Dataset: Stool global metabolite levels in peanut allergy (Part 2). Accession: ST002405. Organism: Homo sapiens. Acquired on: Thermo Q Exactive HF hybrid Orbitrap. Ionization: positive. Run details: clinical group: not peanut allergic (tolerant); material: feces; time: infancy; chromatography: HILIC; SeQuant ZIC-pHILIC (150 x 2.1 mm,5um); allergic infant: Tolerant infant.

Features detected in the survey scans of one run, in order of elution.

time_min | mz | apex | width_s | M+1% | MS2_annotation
11.37 | 132.1043 | 4.5e6 | 7 | - |
11.37 | 88.0399 | 9.6e5 | 13 | - |
11.40 | 165.0884 | 3.1e6 | 19 | - |
11.42 | 156.0771 | 2.6e6 | 20 | - |
11.42 | 251.0357 | 1.6e6 | 11 | - |
11.42 | 135.1017 | 1.1e6 | 60 | - |
11.44 | 126.0222 | 7.7e7 | 16 | 1 |
11.44 | 190.0711 | 1.7e7 | 11 | 2 |
11.44 | 148.0042 | 2.5e6 | 19 | - |
11.44 | 251.0374 | 1.5e6 | 12 | - |
11.44 | 167.0487 | 8.5e5 | 9 | - |
11.47 | 143.0487 | 5.2e6 | 12 | - |
11.47 | 132.0501 | 2.0e6 | 9 | - |
11.47 | 132.1049 | 1.8e6 | 15 | - |
11.47 | 120.0660 | 7.9e5 | 15 | - |
11.54 | 147.0766 | 9.4e7 | 15 | 4 |
11.54 | 146.0926 | 2.8e7 | 15 | 2 |
11.54 | 130.0502 | 1.9e7 | 25 | 2 |
11.57 | 225.1235 | 3.7e7 | 13 | 7 | C11H17N2O3+
11.57 | 189.1236 | 1.2e7 | 14 | 2 |
11.57 | 89.1080 | 2.3e6 | 19 | - |
11.57 | 72.0816 | 1.2e6 | 24 | - |
11.57 | 169.0589 | 6.2e5 | 15 | - |
11.60 | 114.0919 | 7.8e5 | 12 | - |
11.60 | 190.1191 | 7.6e5 | 9 | 10 |
11.60 | 144.9826 | 5.9e5 | 21 | - |
11.64 | 212.0953 | 1.1e7 | 19 | 2 |
11.64 | 175.0720 | 7.3e5 | 13 | - |
11.67 | 175.1083 | 2.0e6 | 15 | - |
11.67 | 90.0401 | 7.4e5 | 12 | - |
11.67 | 175.0714 | 5.4e5 | 14 | - |
11.69 | 161.0924 | 3.6e6 | 13 | 2 |
11.69 | 175.1081 | 2.2e6 | 13 | - |
11.71 | 90.0710 | 8.6e5 | 5 | - |
11.73 | 148.0606 | 1.5e8 | 14 | 5 |
11.73 | 84.0451 | 4.6e6 | 16 | 2 |
11.73 | 154.0745 | 2.7e6 | 11 | - |
11.75 | 102.0555 | 2.1e6 | 12 | - |
11.75 | 72.0452 | 1.3e6 | 14 | - |
11.77 | 90.0556 | 1.6e8 | 15 | 4 |
11.77 | 288.1198 | 1.4e6 | 12 | 8 |
11.77 | 118.0633 | 1.1e6 | 6 | - |
11.80 | 288.1177 | 9.8e5 | 15 | 11 |
11.80 | 90.0710 | 9.4e5 | 10 | - |
11.82 | 176.1031 | 3.9e7 | 13 | 2 |
11.82 | 118.0641 | 2.0e6 | 8 | - |
11.82 | 118.1105 | 1.9e6 | 6 | - |
11.82 | 90.0715 | 7.3e5 | 12 | - |
11.85 | 434.1904 | 1.4e6 | 25 | 21 |
11.85 | 86.0608 | 7.6e5 | 16 | - |
11.85 | 87.0447 | 7.2e5 | 16 | - |
11.87 | 104.0711 | 1.3e7 | 16 | - |
11.87 | 118.1101 | 3.6e6 | 8 | - |
11.87 | 118.1331 | 6.0e5 | 10 | - |
11.92 | 117.7823 | 6.9e5 | 10 | - |
11.92 | 118.3924 | 5.8e5 | 10 | - |
11.94 | 118.0867 | 7.1e8 | 20 | 7 |
11.94 | 101.0603 | 9.0e7 | 18 | 4 |
11.94 | 100.0763 | 6.4e7 | 20 | 3 |
11.94 | 434.1874 | 1.6e6 | 25 | - |
11.97 | 119.0839 | 1.7e6 | 19 | - |
11.99 | 118.1101 | 3.2e6 | 11 | 9 |
11.99 | 289.0539 | 1.2e6 | 19 | 16 | C9H14NaO9+
11.99 | 83.0499 | 5.6e5 | 17 | - |
12.01 | 118.0641 | 3.2e6 | 6 | - |
12.01 | 384.1494 | 3.0e6 | 11 | 12 |
12.01 | 249.0597 | 1.2e6 | 15 | 6 | C9H13O8+
12.01 | 285.0998 | 7.7e5 | 15 | 28 |
12.01 | 329.1722 | 6.3e5 | 25 | - |
12.04 | 284.0976 | 2.5e7 | 14 | 2 | C9H18NO9+
12.04 | 118.0634 | 2.9e6 | 5 | - |
12.04 | 134.0452 | 2.2e6 | 14 | - |
12.04 | 289.0520 | 1.6e6 | 18 | 12 | C9H14NaO9+
12.06 | 118.0640 | 2.2e6 | 5 | - |
12.06 | 249.0614 | 1.3e6 | 17 | 6 | C9H13O8+
12.10 | 118.0633 | 1.9e6 | 10 | - |
12.10 | 231.1888 | 5.9e5 | 16 | - |
12.13 | 230.1865 | 1.6e7 | 18 | 3 |
12.15 | 76.0401 | 9.9e5 | 13 | - |
12.18 | 106.0504 | 6.3e6 | 13 | 1 |
12.20 | 110.0575 | 1.3e6 | 11 | - |
12.20 | 118.1103 | 9.7e5 | 7 | - |
12.27 | 134.0816 | 7.8e5 | 12 | - |
12.31 | 176.1032 | 1.2e8 | 16 | 7 |
12.31 | 159.0766 | 2.1e7 | 16 | 3 |
12.31 | 113.0715 | 1.6e6 | 12 | 3 |
12.33 | 221.1651 | 1.8e6 | 21 | 6 | C13H21N2O+
12.33 | 177.1005 | 7.8e5 | 14 | - |
12.35 | 198.0851 | 1.6e7 | 16 | 2 |
12.42 | 83.0611 | 7.3e5 | 197 | - |
12.44 | 212.0954 | 1.2e7 | 204 | - | C7H18NO4S+
12.44 | 162.9982 | 6.4e5 | 12 | - |
12.48 | 246.1563 | 3.8e6 | 13 | 2 |
12.51 | 176.0678 | 6.4e5 | 12 | - |
12.53 | 132.1023 | 6.5e5 | 34 | - |
12.55 | 168.0294 | 4.3e6 | 19 | 3 |
12.59 | 218.1503 | 1.7e6 | 11 | 4 |
12.67 | 134.0815 | 7.1e6 | 15 | 3 |
12.69 | 116.0711 | 8.7e5 | 15 | 2 |
12.74 | 207.1495 | 7.2e6 | 26 | 7 |
12.76 | 172.0720 | 2.8e7 | 17 | 6 |
12.76 | 162.0765 | 1.2e6 | 24 | 2 |
12.78 | 89.1080 | 2.3e6 | 100 | - |
12.78 | 206.1392 | 1.7e6 | 22 | - |
12.80 | 173.1652 | 2.3e6 | 40 | 5 | C9H21N2O+
12.82 | 72.0816 | 1.2e6 | 161 | - |
12.87 | 180.0872 | 9.3e5 | 27 | 2 |
12.98 | 170.1656 | 1.1e6 | 48 | 4 |
13.00 | 262.1513 | 1.1e6 | 11 | 3 |
13.18 | 218.1503 | 2.5e6 | 14 | 2 |
13.18 | 527.1598 | 5.5e5 | 31 | 11 |
13.27 | 232.1408 | 2.4e6 | 16 | 2 |
13.29 | 234.0774 | 1.6e6 | 58 | - |
13.36 | 304.1620 | 6.6e5 | 9 | 5 |
13.43 | 218.1251 | 1.2e6 | 14 | 2 |
13.52 | 247.1404 | 1.1e6 | 10 | 3 |
13.69 | 122.0968 | 4.5e6 | 48 | - |
13.78 | 168.1021 | 2.8e6 | 41 | - |
13.78 | 105.0704 | 2.0e6 | 47 | 5 |
13.80 | 86.0971 | 9.5e5 | 25 | - |
13.84 | 159.1494 | 7.8e7 | 25 | 9 |
13.84 | 246.1814 | 4.1e7 | 27 | 12 |
13.84 | 142.1229 | 1.1e6 | 23 | 4 |
14.14 | 128.9538 | 1.8e6 | 113 | - |
14.21 | 234.0774 | 1.3e6 | 25 | 3 |
14.54 | 128.1073 | 4.6e6 | 48 | - |
14.60 | 212.1394 | 1.7e7 | 33 | 9 |
14.62 | 226.1551 | 1.5e7 | 30 | - |
14.62 | 195.1132 | 7.4e5 | 23 | 5 |
14.69 | 227.1585 | 1.3e6 | 18 | 2 |
14.71 | 234.0773 | 7.4e5 | 21 | 3 |
14.88 | 142.9389 | 8.4e5 | 23 | - |
15.01 | 86.0971 | 1.2e6 | 27 | 3 |
15.06 | 145.1337 | 9.1e7 | 50 | 8 |
15.20 | 76.0765 | 8.2e6 | 33 | - |
15.39 | 234.0775 | 9.2e5 | 17 | 3 |
15.54 | 92.0713 | 1.3e7 | 36 | 2 |
15.54 | 89.1080 | 1.5e6 | 168 | 1 |
15.54 | 117.1027 | 1.3e6 | 20 | - |
15.75 | 131.1182 | 9.2e7 | 26 | 7 |
15.75 | 104.1075 | 1.3e7 | 25 | 3 |
15.75 | 114.0918 | 1.2e7 | 26 | 4 |
15.83 | 74.0972 | 6.2e6 | 27 | - |
16.00 | 90.0920 | 5.4e5 | 44 | - |
16.22 | 175.1444 | 6.6e6 | 22 | 6 |
16.35 | 122.0816 | 1.2e6 | 32 | 2 |
16.35 | 144.9824 | 9.9e5 | 212 | - |
16.37 | 265.1120 | 1.3e6 | 28 | 3 | C12H17N4OS+
16.48 | 203.1506 | 4.6e7 | 25 | 9 |
16.67 | 187.1555 | 4.8e6 | 35 | 4 |
17.02 | 182.1026 | 1.2e7 | 38 | 5 |
17.02 | 121.0652 | 7.9e6 | 48 | 7 | C8H9O+
17.02 | 152.0920 | 1.8e6 | 40 | - |
17.04 | 138.0916 | 8.6e6 | 50 | 8 |
17.04 | 151.6258 | 1.9e6 | 22 | 28 |
17.06 | 164.1284 | 2.9e6 | 29 | - |
17.30 | 189.1600 | 1.3e6 | 19 | 3 |
17.48 | 167.1183 | 6.1e5 | 25 | 4 |
17.56 | 116.0711 | 2.3e6 | 29 | - |
17.58 | 133.0975 | 7.1e6 | 28 | 4 |
18.00 | 246.1815 | 6.8e6 | 26 | 8 |
18.09 | 173.1400 | 3.8e6 | 33 | 4 |
18.09 | 458.2239 | 1.0e6 | 36 | 8 |
18.20 | 90.0920 | 4.5e6 | 28 | - |
18.27 | 161.1287 | 2.5e6 | 27 | 4 |
18.27 | 189.1350 | 5.7e5 | 16 | 2 |
18.33 | 168.9464 | 5.9e5 | 189 | - |
18.33 | 319.1614 | 5.4e5 | 22 | 5 |
18.46 | 266.1613 | 1.1e6 | 25 | 3 | C12H20N5O2+
18.88 | 72.0816 | 2.1e6 | 40 | 4 |
18.99 | 86.0972 | 1.9e6 | 44 | - |
19.26 | 191.0770 | 7.6e5 | 22 | 3 |
19.31 | 169.0950 | 2.0e6 | 22 | - |
19.33 | 147.1130 | 3.1e7 | 25 | 7 |
19.33 | 130.0865 | 4.4e6 | 25 | 3 |
19.39 | 132.1133 | 4.9e6 | 27 | 3 |
19.39 | 155.1271 | 2.9e6 | 23 | - |
19.39 | 84.0815 | 1.3e6 | 31 | - |
19.41 | 115.0871 | 9.1e5 | 25 | 2 |
19.84 | 127.0982 | 1.6e6 | 39 | - |
20.10 | 137.0712 | 4.2e6 | 31 | 4 |
20.27 | 100.1127 | 4.1e6 | 61 | - |
20.38 | 175.1192 | 3.5e7 | 33 | 7 |
20.38 | 185.1274 | 1.4e7 | 32 | 0 |
20.79 | 200.1145 | 9.4e5 | 31 | 2 |
21.75 | 132.1134 | 5.3e6 | 38 | 4 |
22.45 | 144.0810 | 3.3e6 | 143 | 8 | C10H10N+
22.62 | 161.1075 | 2.8e6 | 140 | - | C10H13N2+
23.25 | 164.0671 | 8.0e5 | 573 | - |
23.43 | 139.0181 | 2.0e6 | 813 | - |
23.69 | 188.1759 | 5.4e6 | 307 | - |
23.69 | 130.0978 | 7.3e5 | 42 | 2 |
23.97 | 157.1087 | 5.4e5 | 41 | 3 |
24.17 | 123.0407 | 8.8e5 | 405 | 5 |
24.26 | 97.9920 | 5.3e5 | 401 | - |
24.72 | 202.1917 | 6.6e5 | 223 | - |
25.82 | 86.0971 | 9.6e5 | 377 | - |
25.96 | 103.1235 | 1.2e6 | 360 | 2 |
26.22 | 105.0428 | 6.6e5 | 29 | - |
26.26 | 106.9720 | 1.8e6 | 27 | - |
